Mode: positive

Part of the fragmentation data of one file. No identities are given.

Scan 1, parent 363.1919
55.054:1 57.070:1 73.047:7 86.060:1 290.139:4 303.147:6 304.154:7 347.161:22 348.163:4 363.192:100

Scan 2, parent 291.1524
60.045:3 218.100:3 231.107:9 232.115:37 233.118:5 260.147:4 274.126:3 275.121:39 276.124:6 291.152:100

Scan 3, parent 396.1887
73.047:6 103.058:13 136.062:100 137.065:5 164.093:22 176.093:4 380.157:3 396.189:5

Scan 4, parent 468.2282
73.047:26 103.057:13 192.070:26 207.094:19 208.101:100 209.103:11 236.133:36 452.197:48 453.199:15 468.228:41

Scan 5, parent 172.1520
55.054:26 57.070:86 71.086:27 75.026:23 83.086:18 102.092:100 128.032:29 130.105:66 158.136:70 172.152:16

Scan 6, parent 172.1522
100.112:3 130.105:88 131.107:8 132.102:2 158.136:100 159.139:10 160.134:2 172.152:22

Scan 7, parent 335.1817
56.050:13 73.047:17 75.026:14 82.065:11 184.079:12 200.110:100 201.113:12 245.132:13 301.140:9 335.182:28

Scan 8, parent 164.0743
73.047:6 75.026:7 89.029:15 89.042:6 91.058:5 104.053:31 119.077:7 148.043:100 149.044:7 164.074:92

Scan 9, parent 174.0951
55.042:7 56.050:100 73.047:4 84.045:9 84.081:16 96.081:6 112.076:4 130.069:16 158.064:22 174.095:42

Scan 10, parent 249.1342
73.047:9 131.089:100 132.091:8 133.086:3 147.066:27 148.067:3 205.108:35 206.110:5 233.103:19 234.105:4

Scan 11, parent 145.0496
81.027:2 131.089:100 133.087:3 134.089:2

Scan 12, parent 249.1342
73.047:15 131.089:100 132.091:11 147.066:36 148.067:4 205.108:43 206.110:7 233.103:29 234.105:5 249.134:3

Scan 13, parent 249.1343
73.047:15 131.089:100 147.066:36 148.067:4 149.063:3 205.108:44 206.110:7 233.103:29 234.105:5 249.134:3

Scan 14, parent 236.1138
73.047:24 89.042:15 133.050:15 146.064:57 147.066:55 148.066:7 163.061:21 220.083:100 221.084:13 236.114:80

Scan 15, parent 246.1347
73.047:17 128.089:59 147.066:13 156.084:23 184.116:11 202.108:89 203.110:13 230.103:100 231.105:16 246.135:73

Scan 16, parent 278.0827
101.042:6 104.983:5 123.081:9 155.053:8 161.046:30 171.030:5 189.041:100 190.043:9 191.037:8 263.059:6

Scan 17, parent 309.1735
73.047:42 103.058:100 104.059:7 129.073:50 147.066:26 177.077:16 203.093:8 205.108:6 219.124:10 293.143:13

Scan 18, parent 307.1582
73.047:52 103.058:100 104.059:8 129.073:64 147.066:32 177.077:20 203.092:11 205.108:8 219.124:15 293.143:19

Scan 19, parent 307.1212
73.047:42 75.026:4 81.034:22 103.058:100 104.059:7 129.073:14 147.066:14 155.053:5 170.076:4 245.103:5

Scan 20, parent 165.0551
92.062:4 105.034:9 119.049:4 121.065:6 133.031:100 134.032:45 135.034:3 163.039:12 165.055:26

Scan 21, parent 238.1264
73.047:52 103.058:89 104.050:25 105.034:12 148.076:100 176.089:36 206.100:10 222.095:82 223.097:11 238.126:22

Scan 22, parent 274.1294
73.047:24 112.040:24 147.066:18 156.084:43 184.079:100 185.081:11 230.103:15 258.098:74 259.099:12 274.129:85

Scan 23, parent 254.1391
166.068:4 182.099:2 238.108:100 239.110:17 240.106:6 254.139:82

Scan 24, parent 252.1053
73.047:100 74.048:4 89.042:42 104.050:45 105.073:13 132.080:6 134.060:11 176.089:50 177.092:6 252.105:7

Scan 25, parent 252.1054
73.047:15 89.042:7 104.050:4 130.029:8 148.040:12 162.055:100 163.058:9 220.079:16 236.074:6 252.105:4

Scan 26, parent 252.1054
73.047:15 89.042:6 104.050:4 130.029:9 148.040:9 162.055:100 163.059:9 220.079:18 236.074:7 252.105:5

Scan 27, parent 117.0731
73.047:30 75.026:7 81.034:6 103.058:100 104.059:6 105.054:3

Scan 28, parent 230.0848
73.047:20 75.026:8 116.053:5 158.100:37 160.079:57 161.081:5 202.090:95 203.092:10 214.053:6 230.085:100

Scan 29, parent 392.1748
68.050:7 73.047:28 245.066:6 274.129:15 302.124:28 303.126:5 376.143:99 377.145:25 378.142:10 392.175:100

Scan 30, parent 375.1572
57.034:14 73.047:40 100.058:15 117.073:100 131.053:25 133.068:13 140.071:14 147.066:14 171.084:30 189.094:16

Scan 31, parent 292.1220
128.032:30 128.089:19 174.077:30 202.072:100 202.107:5 203.074:10 204.069:6 246.134:8 248.096:9 276.091:13

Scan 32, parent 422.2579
73.047:30 103.058:8 117.073:9 157.105:6 277.153:7 332.208:19 406.227:100 407.228:23 408.225:9 422.258:52

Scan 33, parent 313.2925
57.070:57 71.086:46 73.047:55 83.086:56 85.101:30 91.058:100 97.101:81 103.058:33 111.117:52 299.277:52

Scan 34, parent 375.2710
73.047:22 123.117:18 241.195:19 256.219:37 257.227:100 258.230:17 359.241:73 360.243:18 373.256:27 375.271:83

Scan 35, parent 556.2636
73.047:43 208.102:17 217.108:6 230.116:33 236.097:21 236.132:6 540.232:100 541.234:36 542.232:14 556.264:60

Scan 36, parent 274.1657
73.047:11 84.081:7 156.121:100 157.123:9 184.116:28 191.092:4 230.139:13 258.135:12 272.150:4 274.166:6

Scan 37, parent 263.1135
56.026:3 59.031:2 66.021:2 75.026:4 147.066:24 148.067:3 218.116:6 247.082:34 248.084:4 263.114:100

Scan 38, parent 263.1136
73.047:100 75.026:6 129.073:77 130.075:6 147.066:75 148.067:6 157.032:6 173.063:20 247.082:33 263.114:60

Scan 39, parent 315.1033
73.047:13 299.072:100 300.073:9 315.103:41

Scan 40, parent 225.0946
59.013:2 73.047:5 121.029:14 149.060:2 165.073:2 181.105:2 193.068:12 209.063:22 210.066:2 225.095:100

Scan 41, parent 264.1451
56.050:14 103.058:6 130.069:10 146.100:100 147.102:11 158.064:15 174.095:16 248.114:28 249.115:5 264.145:30

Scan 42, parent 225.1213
56.050:4 98.097:1 124.037:2 146.100:1 155.118:38 156.121:3 169.059:12 177.120:34 178.124:3 225.121:100

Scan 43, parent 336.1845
147.084:31 218.139:58 219.140:9 230.103:20 246.134:11 292.158:32 320.153:100 321.155:24 322.151:9 336.185:51

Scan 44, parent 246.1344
73.047:26 100.058:7 128.053:31 202.072:36 218.103:32 218.139:61 219.141:9 230.103:100 231.104:16 246.134:39

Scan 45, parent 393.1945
73.047:37 147.066:13 213.094:55 261.134:14 275.150:60 287.113:18 303.144:13 349.168:25 377.164:100 378.165:23

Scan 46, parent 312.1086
150.019:6 222.058:100 223.061:13 312.109:4

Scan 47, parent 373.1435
73.047:23 147.066:4 255.098:8 283.093:15 357.112:98 358.114:18 359.111:5 373.143:100

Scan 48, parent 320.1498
73.047:16 75.026:5 130.066:5 202.105:100 203.107:14 204.104:2 230.136:8 304.119:20 305.120:4 320.150:22

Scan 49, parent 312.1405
73.047:9 179.089:100 180.091:12 193.089:5 224.107:83 225.111:11 236.110:5 252.139:11 298.126:36 299.129:7

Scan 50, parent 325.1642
73.047:33 103.057:45 131.049:10 163.076:14 219.084:22 235.115:76 236.117:12 309.134:100 310.136:22 325.164:35

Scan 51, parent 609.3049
59.031:10 89.042:11 105.045:7 213.106:10 237.105:8 327.155:7 431.221:8 595.291:100 596.292:44 597.290:24

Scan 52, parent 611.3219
73.047:67 87.055:23 201.106:24 202.113:15 269.132:35 523.252:100 524.253:36 525.251:16 539.283:15 611.322:14

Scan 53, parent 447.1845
73.047:17 105.033:26 369.137:3 431.153:100 432.155:31 433.153:11 434.153:2 447.184:80

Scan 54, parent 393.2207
73.047:17 102.074:100 219.108:30 232.115:24 291.147:13 305.150:64 306.152:15 321.181:17 377.190:25 378.191:7

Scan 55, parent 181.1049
73.047:7 165.074:69 166.076:8 167.071:2 179.089:5 181.105:100

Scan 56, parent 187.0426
73.047:3 89.042:2 99.008:3 113.024:100 114.027:5 127.039:2 171.048:9 187.043:14

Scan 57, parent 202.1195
73.047:19 74.042:8 88.058:12 146.082:70 147.082:9 156.041:8 160.097:5 175.108:16 186.088:7 202.120:100

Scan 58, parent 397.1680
73.047:100 74.048:5 75.026:13 219.047:14 307.119:41 308.120:9 381.138:66 382.139:19 383.136:8 397.168:39

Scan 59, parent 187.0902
69.045:18 70.065:31 73.047:3 82.065:12 130.032:19 146.064:100 148.061:3 159.095:5 187.090:39

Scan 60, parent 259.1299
73.047:7 114.074:18 141.085:16 202.072:7 215.103:9 218.103:100 219.105:14 220.101:5 243.098:8 259.130:7

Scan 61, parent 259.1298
100.058:10 115.082:17 116.053:39 116.089:16 169.080:20 215.103:13 231.135:20 243.099:100 244.100:14 259.130:70

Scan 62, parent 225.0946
135.044:100 136.048:8 165.073:3 181.105:6 209.063:50 210.066:9 225.095:42

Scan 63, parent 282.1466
73.047:9 121.065:9 179.089:13 193.105:100 194.107:14 221.136:16 233.136:4 267.124:63 268.126:12 282.147:9

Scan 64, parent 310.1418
73.047:5 147.066:3 192.097:2 221.100:100 222.102:15 249.131:8 261.131:4 295.118:35 296.120:7 310.142:4

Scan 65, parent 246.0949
73.047:12 156.045:100 157.048:9 173.060:4 184.076:11 196.076:3 205.086:3 230.064:39 231.066:6 246.095:51

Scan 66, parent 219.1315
73.047:2 147.092:3 175.123:1 203.100:6 204.102:1 217.116:8 219.132:100

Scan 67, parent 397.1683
73.047:99 75.026:12 191.052:4 219.047:18 307.119:43 308.120:8 381.138:100 382.140:29 383.137:11 397.168:74

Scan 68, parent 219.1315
73.047:2 203.100:5 204.102:1 217.116:7 219.132:100

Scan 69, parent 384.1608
73.047:29 267.123:19 295.119:100 295.152:7 296.121:19 341.142:9 369.138:86 370.139:23 371.137:9 384.161:33

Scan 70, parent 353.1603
73.047:12 75.026:4 145.065:28 173.060:100 174.063:10 201.091:14 263.110:56 264.113:9 337.129:25 338.131:6

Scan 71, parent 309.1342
73.047:32 75.026:3 147.044:2 219.084:48 220.087:6 265.144:4 293.103:67 294.105:13 295.102:4 309.134:100

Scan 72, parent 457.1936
73.047:24 441.163:100 442.165:29 443.162:12 457.194:80

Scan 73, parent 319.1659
73.047:10 90.073:2 202.105:10 203.112:10 204.116:1 229.116:1 303.135:39 304.137:8 305.134:2 319.166:100

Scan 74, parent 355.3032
73.047:17 75.026:12 97.101:10 117.037:15 129.037:9 263.237:23 265.253:29 339.272:22 353.288:29 355.303:100

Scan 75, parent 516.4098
73.047:30 102.074:43 204.124:100 205.125:13 278.143:12 306.174:12 414.359:11 502.394:41 503.396:15 516.410:19

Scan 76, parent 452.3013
73.047:9 209.100:100 210.102:14 237.131:8 256.209:5 339.168:5 436.271:31 437.273:10 450.286:5 452.301:12

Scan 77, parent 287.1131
73.047:49 75.026:32 81.034:22 109.065:14 123.044:15 147.066:82 197.063:100 198.065:14 271.082:58 287.113:26

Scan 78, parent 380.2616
184.170:2 209.100:100 210.102:13 211.098:2 237.131:4 364.231:8 378.246:2 380.262:7

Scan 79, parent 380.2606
73.047:2 137.060:2 155.144:2 209.100:100 210.102:14 211.098:4 237.130:4 364.230:7 378.246:3 380.261:6

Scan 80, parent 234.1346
73.047:8 116.089:100 117.091:7 144.084:56 190.108:46 191.109:6 218.103:44 219.105:6 232.119:10 234.135:27

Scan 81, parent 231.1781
57.070:18 71.086:20 73.047:20 117.037:16 139.112:18 141.128:86 215.147:100 216.149:13 229.162:36 231.178:57

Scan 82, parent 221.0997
73.047:8 103.055:100 104.058:7 131.049:52 131.086:22 132.053:5 143.086:9 205.068:39 206.071:5 221.100:20

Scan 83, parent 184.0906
73.047:4 74.043:3 100.058:3 103.058:3 168.059:100 169.061:9 170.057:3 184.091:97

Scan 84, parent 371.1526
73.047:56 74.048:2 75.026:3 281.103:30 282.104:5 327.163:5 355.122:100 356.123:24 357.121:8 371.153:16

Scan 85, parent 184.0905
74.043:2 100.058:3 168.059:100 169.061:9 170.056:3 184.090:97

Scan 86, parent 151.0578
73.047:100 74.048:6 75.026:3 97.102:2 121.029:2 139.112:2 151.058:19

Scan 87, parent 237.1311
73.047:100 74.048:4 75.044:3 147.081:96 148.084:10 221.100:66 222.102:12 223.099:3 235.115:2 237.131:33

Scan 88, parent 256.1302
73.047:10 98.042:4 177.110:2 221.100:21 240.099:92 241.100:13 242.097:9 254.115:11 256.130:100

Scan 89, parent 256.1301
98.042:3 240.099:97 241.100:21 242.097:6 254.114:11 256.130:100

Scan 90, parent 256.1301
58.024:3 69.975:6 86.005:3 100.058:4 142.105:14 240.099:100 241.100:23 242.097:5 254.115:9 256.130:77

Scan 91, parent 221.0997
73.047:100 103.021:7 103.055:16 104.062:14 121.065:25 131.049:12 149.060:32 177.110:7 205.068:16 221.100:41

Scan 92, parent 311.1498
73.047:33 103.057:8 147.066:18 193.105:100 194.107:15 221.136:7 267.124:14 295.119:37 296.120:7 311.150:7

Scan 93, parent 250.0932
56.050:7 104.053:100 105.056:4 132.048:7 160.043:27 175.066:4 202.090:22 222.099:11 234.062:5 250.093:5

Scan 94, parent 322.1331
61.011:9 73.047:13 104.053:6 204.088:10 232.083:18 247.106:6 274.130:22 278.107:18 306.102:32 322.133:100

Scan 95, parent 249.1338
69.034:4 73.047:100 74.048:5 75.026:8 117.073:78 118.075:5 147.066:30 159.084:11 191.092:31 233.102:18

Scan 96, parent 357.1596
73.047:22 100.058:9 171.077:37 187.109:100 188.109:14 199.090:15 243.098:96 244.100:15 341.129:65 342.130:15

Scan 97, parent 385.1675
73.047:24 179.053:11 267.124:100 268.126:19 269.123:6 295.155:12 369.138:76 370.140:21 371.137:8 385.167:18

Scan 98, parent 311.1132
73.047:9 193.069:100 194.071:12 195.066:3 295.082:6 311.113:8

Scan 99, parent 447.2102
147.066:9 187.109:11 188.093:16 277.159:12 317.134:9 331.157:6 431.179:100 432.181:8 433.177:6 447.210:32

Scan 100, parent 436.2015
73.047:32 128.089:83 146.100:13 173.063:32 174.095:40 202.108:56 230.103:23 246.135:63 420.170:21 436.201:100
